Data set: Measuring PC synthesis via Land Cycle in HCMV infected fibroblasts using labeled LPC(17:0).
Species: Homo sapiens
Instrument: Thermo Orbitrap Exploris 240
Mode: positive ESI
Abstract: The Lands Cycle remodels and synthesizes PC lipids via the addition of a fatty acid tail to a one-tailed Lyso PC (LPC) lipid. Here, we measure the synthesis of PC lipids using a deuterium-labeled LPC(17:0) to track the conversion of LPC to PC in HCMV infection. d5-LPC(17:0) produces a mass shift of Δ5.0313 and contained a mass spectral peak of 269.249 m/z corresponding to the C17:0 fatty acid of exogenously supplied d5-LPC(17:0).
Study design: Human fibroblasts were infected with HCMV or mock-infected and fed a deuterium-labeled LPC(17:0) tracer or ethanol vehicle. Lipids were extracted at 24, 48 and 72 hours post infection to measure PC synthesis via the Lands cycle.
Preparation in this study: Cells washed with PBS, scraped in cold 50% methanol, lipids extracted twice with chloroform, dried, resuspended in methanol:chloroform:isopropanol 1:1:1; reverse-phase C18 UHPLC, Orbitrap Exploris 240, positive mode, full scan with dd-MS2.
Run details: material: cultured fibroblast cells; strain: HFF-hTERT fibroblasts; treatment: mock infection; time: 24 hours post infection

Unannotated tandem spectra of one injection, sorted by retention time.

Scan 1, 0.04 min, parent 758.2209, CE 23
149.0451	17.0
167.0554	9.0
221.0850	14.9
225.0438	5.8
239.0941	24.6
259.3057	5.1
264.8949	5.4
281.0511	53.1
291.2228	6.1
295.1040	10.2
299.0617	100.0
301.8659	5.7
317.3260	5.7
341.0178	18.3
355.0704	33.3
359.0285	33.4
415.0358	43.3
429.0890	65.0
503.1078	54.5
758.2256	5.7

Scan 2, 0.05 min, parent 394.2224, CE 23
96.9900	79.3
113.9841	81.9
141.8682	89.7
158.8914	96.4
222.9529	75.6
257.8399	76.1
314.2320	100.0

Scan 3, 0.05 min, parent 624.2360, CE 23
228.9692	100.0
464.7303	55.6
536.1733	49.5
583.6780	54.2

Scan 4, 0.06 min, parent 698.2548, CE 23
188.0255	100.0
203.8926	88.7
391.4377	91.1
398.8342	88.1
459.1432	84.3

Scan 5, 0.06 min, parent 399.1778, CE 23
66.0608	2.3
88.9781	3.0
207.9691	2.4
225.7937	2.5
246.0627	2.1
302.3406	2.1
377.9029	2.3
399.1776	100.0

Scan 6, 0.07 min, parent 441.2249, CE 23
70.0435	3.1
83.0575	3.3
129.8406	3.5
194.1529	3.4
202.0895	5.9
441.2241	100.0

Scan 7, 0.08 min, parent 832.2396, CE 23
175.2251	8.2
202.0893	17.4
221.0843	18.3
239.0952	11.4
281.0518	12.8
299.0622	23.6
339.9413	9.4
355.0697	100.0
359.0301	11.4
403.3618	10.1
415.0353	26.5
429.0887	13.9
459.2076	8.3
608.3703	8.8

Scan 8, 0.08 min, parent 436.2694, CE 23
88.9781	100.0
124.1371	67.1
228.9667	79.0
255.8454	77.4
341.0505	69.5

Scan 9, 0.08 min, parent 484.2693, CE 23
54.0106	24.7
202.0896	40.3
228.9674	28.5
234.2308	21.6
283.8738	23.3
484.2758	100.0

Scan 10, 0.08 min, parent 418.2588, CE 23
70.8940	77.9
88.9785	100.0
92.1100	80.5
98.9244	88.3
203.2003	79.5
226.8207	71.0
228.9614	82.2
250.2035	73.7
253.1910	72.9

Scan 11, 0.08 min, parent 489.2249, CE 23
68.9746	4.6
81.0861	4.3
83.1179	5.2
171.0698	5.2
183.1191	5.3
202.0896	10.4
228.9631	5.8
489.2248	100.0

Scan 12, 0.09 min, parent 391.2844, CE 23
51.0023	52.1
88.9782	80.0
93.9137	47.8
99.8580	45.4
135.8445	46.6
202.0896	100.0
208.2229	48.5
228.9585	74.7
228.9708	68.5
253.1738	63.3
258.9247	51.9

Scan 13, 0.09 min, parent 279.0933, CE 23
55.5840	5.3
65.3625	5.2
80.1566	4.8
80.5440	5.8
124.6673	5.3
175.2453	5.8
176.7531	5.0
279.0932	100.0

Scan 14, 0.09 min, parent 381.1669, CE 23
52.9287	4.7
53.9817	4.8
86.0475	5.3
92.1027	4.5
92.9012	4.7
183.1558	4.7
202.0896	10.0
228.9703	4.9
319.3373	4.7
381.1674	100.0

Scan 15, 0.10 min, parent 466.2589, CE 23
160.1278	82.8
189.7970	61.9
270.2642	66.5
315.9248	100.0

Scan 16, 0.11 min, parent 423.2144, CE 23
60.0410	4.9
132.1692	5.1
303.7167	4.9
423.2137	100.0

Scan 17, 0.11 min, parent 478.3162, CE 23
228.1867	88.6
261.8922	100.0
270.8738	84.7
387.6830	92.7

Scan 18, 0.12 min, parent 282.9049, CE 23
110.1456	48.6
149.0190	46.6
202.0895	100.0
250.0080	62.8

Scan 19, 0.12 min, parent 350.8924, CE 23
58.3178	77.0
64.6922	73.5
87.0462	93.9
90.9768	100.0
93.1419	71.0
114.3909	75.8
121.2561	68.6
143.6830	78.3

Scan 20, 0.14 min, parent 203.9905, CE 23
170.0002	12.9
197.1449	16.4
203.9906	100.0

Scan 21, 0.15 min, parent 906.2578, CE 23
105.9610	33.5
107.9671	33.0
158.8927	33.0
197.1215	31.7
210.8321	32.5
355.0697	37.1
429.0891	100.0
885.2471	35.0

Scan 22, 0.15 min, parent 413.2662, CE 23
66.0200	11.6
101.9097	12.4
101.9266	11.8
153.1958	13.0
157.1373	12.4
160.0831	15.9
160.0923	13.1
413.2668	100.0

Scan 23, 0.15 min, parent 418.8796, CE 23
61.0130	55.0
65.0712	62.5
72.8894	57.8
172.9129	49.0
202.0895	100.0
389.9803	65.9

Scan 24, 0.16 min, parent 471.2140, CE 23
116.9450	11.4
179.0303	9.7
228.9668	21.7
331.6995	10.5
332.2059	13.0
471.2132	100.0

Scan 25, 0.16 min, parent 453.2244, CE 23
54.0729	26.2
69.0978	24.1
354.9532	23.6
368.8738	28.6
438.6903	25.1
453.2253	100.0

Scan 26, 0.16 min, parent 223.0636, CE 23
79.9317	12.0
177.2196	15.4
207.0325	18.7
212.9445	11.9
223.0631	100.0

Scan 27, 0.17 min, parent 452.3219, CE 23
53.9118	87.6
130.9435	85.1
180.0956	89.3
199.8119	93.1
228.9650	100.0
388.2949	81.4

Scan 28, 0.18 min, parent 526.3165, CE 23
95.1195	54.4
202.0895	100.0
228.9659	57.1
381.3154	49.2

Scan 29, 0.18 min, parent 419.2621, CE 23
64.3100	85.9
70.4800	85.6
79.7121	81.3
86.7611	85.6
95.7823	77.6
184.6272	91.5
185.4330	87.7
405.5886	100.0

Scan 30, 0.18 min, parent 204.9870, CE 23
88.9782	23.3
204.9869	100.0

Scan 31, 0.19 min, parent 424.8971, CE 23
52.9438	79.2
114.9700	100.0
121.9466	83.9
307.7177	77.6
316.3934	80.4
317.3116	76.5
403.2278	82.0

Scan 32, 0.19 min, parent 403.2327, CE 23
56.9147	63.9
73.0252	58.2
88.9783	100.0
158.0550	57.0
197.7794	52.5
230.7915	61.1
267.7532	65.2
317.7815	64.9
334.9797	55.6
384.6985	55.3

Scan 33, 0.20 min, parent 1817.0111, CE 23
168.3880	21.9
174.3526	22.7
196.8777	23.9
202.0892	38.6
228.9668	100.0
330.0438	24.0
404.7394	23.4
424.1535	26.4

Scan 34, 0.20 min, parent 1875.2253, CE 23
162.5630	24.9
180.7823	23.3
206.4371	26.8
228.9692	100.0
404.8839	24.0
444.0238	28.4
826.7457	24.6
877.8054	28.0
1370.7631	30.7
1474.4072	25.0
1791.2939	27.9
1804.1404	25.1

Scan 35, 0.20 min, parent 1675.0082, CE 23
172.0935	33.4
200.8789	31.4
214.0309	32.5
216.8100	35.9
227.7841	36.4
228.9579	85.9
228.9737	100.0
451.5729	29.2
576.6773	31.1
895.0571	32.3
1103.5521	30.7
1313.4800	37.2

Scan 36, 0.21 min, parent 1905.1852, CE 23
161.3596	100.0
161.6868	97.9
207.7864	94.3
347.9247	82.9
544.0043	93.2
826.4661	99.2

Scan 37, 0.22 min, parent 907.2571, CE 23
183.1825	34.2
219.7913	35.5
228.9648	100.0
331.3011	35.3
430.0916	39.8
531.4150	34.3
604.6036	37.2
896.9781	40.3

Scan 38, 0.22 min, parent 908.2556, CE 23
127.8860	65.6
159.1145	63.4
202.0895	100.0
268.8083	69.5
323.8610	69.0
325.6865	67.5
422.2440	58.8
437.2596	65.1
522.8054	72.7
551.0173	68.8
746.8574	67.6
874.7579	72.8

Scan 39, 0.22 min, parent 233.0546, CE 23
52.9661	11.5
72.0791	12.7
88.9781	24.6
228.9706	14.0
233.0543	100.0

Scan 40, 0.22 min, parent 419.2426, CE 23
108.8792	100.0
180.7953	85.4
203.0688	98.8
382.1520	91.5

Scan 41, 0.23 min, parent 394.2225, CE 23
51.0162	100.0
118.9040	89.9
119.0415	96.7
139.8205	96.3
165.0952	87.4
170.9991	83.0
185.1103	85.3
206.9335	83.7

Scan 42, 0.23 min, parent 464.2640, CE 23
61.8959	25.6
84.9288	25.4
91.8771	23.8
228.9608	100.0
228.9767	41.8
279.8648	24.0
309.7519	27.1

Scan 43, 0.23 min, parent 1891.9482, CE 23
202.0776	100.0
210.2965	16.5
293.5520	14.6
315.2420	17.0
360.6866	18.8
480.3658	16.4
615.0215	17.7
740.8757	17.4
966.2596	17.4

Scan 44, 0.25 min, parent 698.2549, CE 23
88.9783	20.3
202.0777	100.0
228.9689	25.0
240.9447	19.3
291.1306	17.6
312.2931	18.2
314.9601	17.4
530.0417	21.1
535.2666	16.5

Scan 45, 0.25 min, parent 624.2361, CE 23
132.0926	20.2
172.0478	18.8
202.0780	100.0
209.2283	21.7
271.0562	20.5
293.2837	17.6
299.0571	19.3
314.1927	18.7

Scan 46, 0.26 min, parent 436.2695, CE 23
131.1553	18.5
202.0775	100.0
228.9668	21.9
266.0706	17.4

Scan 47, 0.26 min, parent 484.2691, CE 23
81.9775	12.4
88.9783	12.8
93.8561	14.1
103.0621	12.7
202.0775	100.0
203.0831	12.7
388.3772	12.4
402.4457	12.8
412.1826	12.2
484.2750	48.3

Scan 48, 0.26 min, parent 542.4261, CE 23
60.1980	13.8
67.8197	14.3
71.4596	14.7
151.2663	14.4
156.2447	17.1
202.0780	100.0
452.0739	13.4

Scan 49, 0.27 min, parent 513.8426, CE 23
87.0639	18.8
151.9883	18.3
181.9634	18.1
202.0775	100.0
228.9643	25.4
292.0583	17.3
368.3640	19.9
387.8074	16.4

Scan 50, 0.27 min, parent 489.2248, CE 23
66.9152	6.0
73.9010	5.9
127.8916	5.9
178.2297	6.5
178.8436	7.3
349.9252	6.3
418.9976	5.8
428.4785	6.5
489.2260	100.0

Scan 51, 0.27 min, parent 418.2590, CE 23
150.9823	16.2
153.9444	15.9
157.0272	17.1
202.0777	100.0
273.9700	16.4
285.1071	16.8

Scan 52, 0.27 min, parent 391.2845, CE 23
53.9105	21.6
64.0788	19.6
71.9965	18.4
87.1069	21.6
88.9782	23.5
93.9745	21.8
202.0775	100.0
269.1460	22.9
296.0696	20.2
340.9204	20.3
350.1077	21.9

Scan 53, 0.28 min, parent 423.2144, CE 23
72.0170	5.8
88.9783	5.1
119.1013	6.1
177.8511	5.4
391.3245	5.1
392.0510	5.0
423.2141	100.0

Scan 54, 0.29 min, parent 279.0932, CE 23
92.8893	4.7
259.2221	5.2
274.2099	4.4
279.0932	100.0

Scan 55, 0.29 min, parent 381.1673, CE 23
167.1374	4.8
202.0896	10.3
228.9626	5.8
331.8987	4.9
381.1672	100.0

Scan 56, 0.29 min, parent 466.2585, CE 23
66.9623	91.3
77.9511	100.0
203.9511	93.1
290.8152	89.2
455.7892	93.5

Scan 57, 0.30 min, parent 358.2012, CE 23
58.9505	99.8
86.0715	80.0
228.9678	100.0

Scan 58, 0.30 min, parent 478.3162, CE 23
68.0032	100.0
143.0579	94.0
219.0793	89.4
458.4992	95.0

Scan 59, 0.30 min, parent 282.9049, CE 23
108.8781	91.0
156.0467	90.5
161.0898	100.0
193.0625	88.8

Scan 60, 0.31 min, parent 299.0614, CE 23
50.4489	60.6
102.6743	68.3
119.6353	62.0
122.5896	55.9
132.5833	57.2
155.1964	64.0
292.3816	61.1
299.0608	100.0

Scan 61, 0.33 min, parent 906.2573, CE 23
108.0825	43.5
287.7258	43.1
355.0699	100.0
420.7958	46.6
429.0885	77.8
610.7463	42.8

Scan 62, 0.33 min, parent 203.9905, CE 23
88.9784	18.5
105.8584	16.7
203.9909	100.0

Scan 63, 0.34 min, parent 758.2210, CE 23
149.0445	10.0
167.0556	9.2
202.0894	7.2
221.0844	25.9
225.0432	14.9
228.9667	10.6
239.0956	20.4
281.0507	36.9
295.1040	5.6
299.0617	100.0
341.0180	11.3
355.0698	47.8
359.0286	48.1
369.1222	7.1
378.1742	5.6
415.0366	53.0
416.0884	5.1
429.0883	57.4
503.1073	61.0
622.0183	5.3
758.2278	8.8
